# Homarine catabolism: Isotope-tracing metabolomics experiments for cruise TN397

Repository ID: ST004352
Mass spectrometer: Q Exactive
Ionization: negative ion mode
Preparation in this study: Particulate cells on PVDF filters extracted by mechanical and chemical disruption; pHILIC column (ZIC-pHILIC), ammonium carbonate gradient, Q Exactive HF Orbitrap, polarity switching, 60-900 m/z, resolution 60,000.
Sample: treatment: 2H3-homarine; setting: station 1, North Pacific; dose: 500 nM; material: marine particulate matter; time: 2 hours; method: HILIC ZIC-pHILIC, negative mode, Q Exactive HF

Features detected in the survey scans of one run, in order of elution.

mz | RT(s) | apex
99.019 | 567 | 1.1e5
76.987 | 569 | 1.5e5
162.077 | 571 | 7.7e4
256.236 | 571 | 3.8e4
194.803 | 572 | 5.4e4
257.939 | 573 | 1.7e5
155.001 | 573 | 8.6e4
132.867 | 573 | 6.7e4
480.909 | 573 | 6.2e4
165.077 | 573 | 4.7e4
213.074 | 573 | 4.0e4
117.019 | 574 | 3.8e4
74.939 | 575 | 2.7e5
61.017 | 577 | 2.6e5
61.998 | 578 | 4.1e4
73.028 | 579 | 6.3e4
61.017 | 580 | 1.7e5
99.019 | 580 | 9.6e4
196.801 | 580 | 3.9e4
61.017 | 581 | 3.7e5
61.001 | 581 | 1.4e5
96.921 | 581 | 6.7e4
97.018 | 581 | 4.6e4
135.055 | 582 | 3.7e4
81.045 | 583 | 8.2e4
184.062 | 583 | 5.2e4
213.089 | 583 | 3.6e4
190.073 | 584 | 4.9e4
410.985 | 588 | 3.8e4
61.001 | 589 | 7.7e4
74.939 | 590 | 3.6e5
94.924 | 591 | 3.9e5
99.019 | 591 | 8.4e4
187.097 | 591 | 4.7e4
244.083 | 592 | 1.4e5
61.017 | 593 | 1.9e5
250.049 | 598 | 7.7e4
92.927 | 599 | 4.7e5
109.040 | 599 | 3.7e5
76.987 | 599 | 2.2e5
96.921 | 599 | 8.0e4
112.998 | 600 | 1.5e5
110.925 | 602 | 2.2e5
291.067 | 602 | 5.4e4
145.016 | 603 | 3.7e4
107.043 | 604 | 3.0e5
131.001 | 604 | 4.8e4
94.004 | 604 | 3.9e4
216.089 | 604 | 3.7e4
289.070 | 605 | 1.4e5
84.027 | 605 | 3.7e4
99.019 | 606 | 1.0e5
94.924 | 610 | 3.5e5
186.043 | 610 | 5.4e4
200.094 | 610 | 5.0e4
840.002 | 616 | 5.0e4
110.035 | 619 | 1.6e5
76.987 | 619 | 1.1e5
80.024 | 619 | 9.5e4
154.017 | 623 | 8.6e4
99.019 | 623 | 8.1e4
694.002 | 629 | 6.5e4
108.901 | 629 | 4.1e4
61.017 | 630 | 9.4e4
96.921 | 630 | 6.5e4
696.665 | 630 | 4.7e4
106.922 | 632 | 1.8e5
491.488 | 632 | 8.2e4
624.995 | 632 | 7.2e4
123.948 | 633 | 2.6e5
625.993 | 633 | 5.1e4
96.918 | 634 | 6.5e4
513.996 | 634 | 5.1e4
167.020 | 635 | 4.0e5
110.925 | 635 | 2.7e5
61.017 | 635 | 2.2e5
250.976 | 635 | 1.9e5
463.988 | 635 | 1.1e5
110.916 | 635 | 8.5e4
97.018 | 635 | 5.8e4
518.988 | 635 | 3.7e4
568.996 | 635 | 5.9e4
385.482 | 635 | 3.8e4
570.993 | 636 | 6.0e4
836.675 | 637 | 9.0e4
245.043 | 637 | 7.9e4
837.341 | 637 | 7.7e4
96.921 | 637 | 6.0e4
498.991 | 637 | 6.0e4
163.080 | 638 | 7.8e4
466.984 | 638 | 7.4e4
99.019 | 638 | 7.0e4
465.985 | 638 | 5.2e4
599.492 | 638 | 4.8e4
545.490 | 638 | 4.2e4
802.671 | 638 | 4.1e4
135.029 | 639 | 1.0e5
695.333 | 639 | 7.7e4
436.488 | 639 | 7.1e4
543.493 | 639 | 5.5e4
786.002 | 639 | 4.1e4
160.061 | 640 | 4.2e4
116.001 | 640 | 3.8e4
409.986 | 641 | 1.6e5
358.980 | 641 | 9.0e4
694.668 | 641 | 7.7e4
99.019 | 641 | 6.8e4
551.994 | 641 | 5.2e4
835.344 | 641 | 4.0e4
783.006 | 641 | 3.8e4
246.982 | 642 | 1.7e5
517.990 | 642 | 1.3e5
382.486 | 642 | 1.1e5
127.942 | 642 | 1.1e5
836.009 | 642 | 8.4e4
840.003 | 642 | 5.7e4
838.672 | 642 | 5.4e4
487.494 | 642 | 5.3e4
434.491 | 642 | 5.2e4
514.995 | 642 | 5.1e4
785.004 | 642 | 4.6e4
571.992 | 642 | 4.2e4
458.996 | 642 | 4.1e4
276.480 | 642 | 3.9e4
500.988 | 642 | 3.9e4
659.998 | 642 | 3.9e4
728.005 | 642 | 3.6e4
106.922 | 643 | 2.1e5
383.484 | 643 | 9.2e4
353.988 | 643 | 7.3e4
839.338 | 643 | 4.5e4
677.666 | 643 | 4.4e4
553.325 | 643 | 4.1e4
516.659 | 643 | 4.0e4
732.000 | 643 | 3.9e4
275.481 | 643 | 3.7e4
438.485 | 644 | 5.8e4
730.004 | 644 | 4.8e4
328.484 | 645 | 2.0e5
174.076 | 645 | 1.5e5
199.970 | 645 | 1.4e5
838.006 | 645 | 1.1e5
569.995 | 645 | 7.9e4
110.916 | 645 | 7.9e4
435.489 | 645 | 6.8e4
352.989 | 645 | 5.1e4
704.499 | 645 | 4.3e4
123.948 | 646 | 3.1e5
110.925 | 646 | 2.9e5
125.945 | 646 | 2.8e5
462.990 | 646 | 2.5e5
356.983 | 646 | 2.1e5
108.919 | 646 | 2.1e5
354.986 | 646 | 2.0e5
355.984 | 646 | 1.7e5
407.989 | 646 | 1.3e5
305.977 | 646 | 1.1e5
408.988 | 646 | 7.9e4
695.999 | 646 | 7.3e4
595.498 | 646 | 6.9e4
146.966 | 646 | 5.9e4
544.491 | 646 | 5.8e4
693.336 | 646 | 5.3e4
594.499 | 646 | 4.3e4
626.992 | 646 | 4.1e4
380.489 | 646 | 3.8e4
517.324 | 646 | 3.7e4
677.998 | 646 | 3.6e4
144.969 | 647 | 4.2e5
301.983 | 647 | 3.4e5
303.980 | 647 | 2.6e5
184.007 | 647 | 2.4e5
106.922 | 647 | 2.3e5
515.993 | 647 | 1.3e5
327.486 | 647 | 1.1e5
490.490 | 647 | 9.9e4
357.981 | 647 | 9.8e4
411.983 | 647 | 9.4e4
461.991 | 647 | 9.1e4
598.493 | 647 | 7.4e4
621.999 | 647 | 7.3e4
384.483 | 647 | 7.1e4
498.325 | 647 | 6.5e4
499.657 | 647 | 6.0e4
332.479 | 647 | 5.4e4
731.002 | 647 | 4.6e4
492.487 | 647 | 4.5e4
405.992 | 647 | 4.1e4
500.322 | 647 | 3.7e4
329.483 | 647 | 2.1e5
330.481 | 647 | 2.1e5
460.993 | 647 | 1.5e5
91.966 | 647 | 1.5e5
597.495 | 647 | 1.1e5
622.998 | 647 | 1.0e5
623.996 | 647 | 1.0e5
410.985 | 647 | 9.4e4
596.496 | 647 | 9.2e4
488.493 | 647 | 9.1e4
489.491 | 647 | 8.8e4
